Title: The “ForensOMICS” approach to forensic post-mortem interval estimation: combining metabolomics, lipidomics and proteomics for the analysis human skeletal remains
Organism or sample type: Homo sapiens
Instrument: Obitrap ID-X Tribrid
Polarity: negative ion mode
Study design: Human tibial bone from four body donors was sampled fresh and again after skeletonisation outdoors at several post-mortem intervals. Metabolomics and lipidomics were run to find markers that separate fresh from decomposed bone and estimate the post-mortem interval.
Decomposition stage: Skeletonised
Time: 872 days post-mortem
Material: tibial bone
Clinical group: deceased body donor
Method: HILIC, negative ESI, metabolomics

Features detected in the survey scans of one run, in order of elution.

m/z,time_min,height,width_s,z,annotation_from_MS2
593.476,3.35,8.5e7,31,1,C36H65O6-
573.450,3.35,2.2e6,20,1,C36H61O5-
648.519,3.35,8.6e5,8,1,
778.526,3.35,6.7e5,9,1,
586.446,3.35,5.1e5,5,1,
439.352,3.35,3.6e5,7,1,
383.188,3.36,4.2e6,7,1,
661.464,3.36,3.5e6,24,1,C37H66NaO8-
579.461,3.36,1.5e6,9,1,C35H63O6-
615.536,3.36,1.3e6,4,1,C40H71O4-
547.435,3.36,1.2e6,11,1,C34H59O5-
925.749,3.36,7.9e5,13,1,
643.492,3.36,7.7e5,10,1,
525.378,3.36,7.6e5,6,1,C30H53O7-
379.268,3.36,5.4e5,9,1,
903.690,3.36,4.5e5,18,1,
636.484,3.36,4.3e5,9,-,
377.271,3.37,1.2e7,8,-,
619.491,3.37,1.5e6,11,1,
617.476,3.37,1.4e6,11,1,
405.266,3.37,4.8e5,6,1,
730.454,3.37,3.9e5,31,1,
567.534,3.38,5.2e6,4,1,C36H71O4-
650.534,3.40,9.4e6,6,1,
378.274,3.40,2.8e6,8,1,
551.466,3.40,2.1e6,7,1,C34H63O5-
479.372,3.40,1.1e6,6,-,
457.388,3.40,1.1e6,5,1,
544.311,3.40,4.2e5,7,1,
593.548,3.41,2.1e6,5,1,
495.415,3.41,4.3e5,6,1,
619.565,3.43,1.4e6,4,1,C40H75O4-
641.552,3.43,8.6e5,5,1,
584.430,3.43,4.5e5,6,-,
567.461,3.43,5.4e6,26,1,C34H63O6-
509.383,3.43,8.5e5,6,1,C30H53O6-
372.310,3.43,4.1e5,5,1,
355.284,3.43,3.7e5,5,1,
409.203,3.45,9.1e5,5,1,
367.242,3.45,7.8e5,6,1,
603.437,3.46,5.1e5,6,1,
549.450,3.47,3.9e6,7,1,C34H61O5-
523.435,3.47,1.6e6,18,1,C32H59O5-
394.261,3.47,4.2e5,7,-,
585.430,3.47,3.7e5,6,-,
629.453,3.48,7.9e6,10,1,
656.472,3.48,6.9e6,11,1,
678.454,3.48,5.4e5,11,1,
729.176,3.50,9.7e5,5,1,
372.289,3.51,1.3e6,5,1,
427.232,3.57,3.5e6,5,1,
1187.960,3.57,2.4e6,10,-,
417.203,3.57,4.0e5,5,1,
693.402,3.57,3.7e5,10,1,
753.459,3.58,1.1e6,9,1,
678.492,3.58,6.8e5,15,1,
593.533,3.58,5.4e5,19,1,
707.469,3.58,4.9e5,15,1,
1171.963,3.58,3.5e5,8,1,
577.481,3.62,9.8e6,9,1,C36H65O5-
437.362,3.65,4.2e5,6,1,
586.446,3.66,4.5e5,10,1,
354.278,3.75,4.5e5,6,1,
534.487,3.76,7.8e5,8,1,
575.466,3.82,7.8e6,26,1,C36H63O5-
650.534,3.84,1.9e6,6,1,C39H72NO6-
547.435,3.85,9.5e5,7,1,C32H60NaO5-
560.503,3.91,9.3e5,6,1,
905.705,3.91,5.6e5,49,-,
621.507,3.96,1.5e6,15,1,
525.450,3.96,3.7e5,5,-,C32H61O5-
595.492,3.97,5.3e6,8,1,C36H67O6-
573.451,4.00,1.6e6,7,1,C36H61O5-
586.445,4.06,5.6e5,7,1,
547.435,4.10,9.5e5,14,1,C32H60NaO5-
579.497,4.12,5.0e6,9,1,
525.450,4.18,3.6e5,10,1,C32H61O5-
573.451,4.20,2.1e6,19,1,
803.194,4.23,1.0e6,6,1,
640.477,4.24,3.9e5,7,1,
495.415,4.29,3.6e5,6,1,
551.466,4.30,3.9e6,19,1,C34H63O5-
650.534,4.43,6.2e5,15,1,
645.469,4.56,5.8e5,39,1,C37H66NaO7-
577.481,4.57,1.3e7,30,1,C36H65O5-
581.512,4.61,1.5e6,6,1,
453.393,4.61,6.7e5,6,1,
562.518,4.66,3.4e6,7,1,
382.310,4.72,3.5e5,6,1,
575.466,4.82,4.1e6,7,1,C34H64NaO5-
621.471,4.82,4.6e5,7,1,
553.482,5.00,4.5e5,7,1,C34H65O5-
579.497,5.08,1.2e7,6,1,C36H67O5-
647.484,5.08,6.5e5,7,1,
575.466,5.09,5.2e6,13,1,
621.471,5.09,5.4e5,18,-,
877.212,5.18,6.1e5,6,1,
553.482,5.27,5.3e5,7,1,C34H65O5-
719.532,5.30,2.2e6,6,1,
579.497,5.33,1.3e7,7,1,C36H67O5-
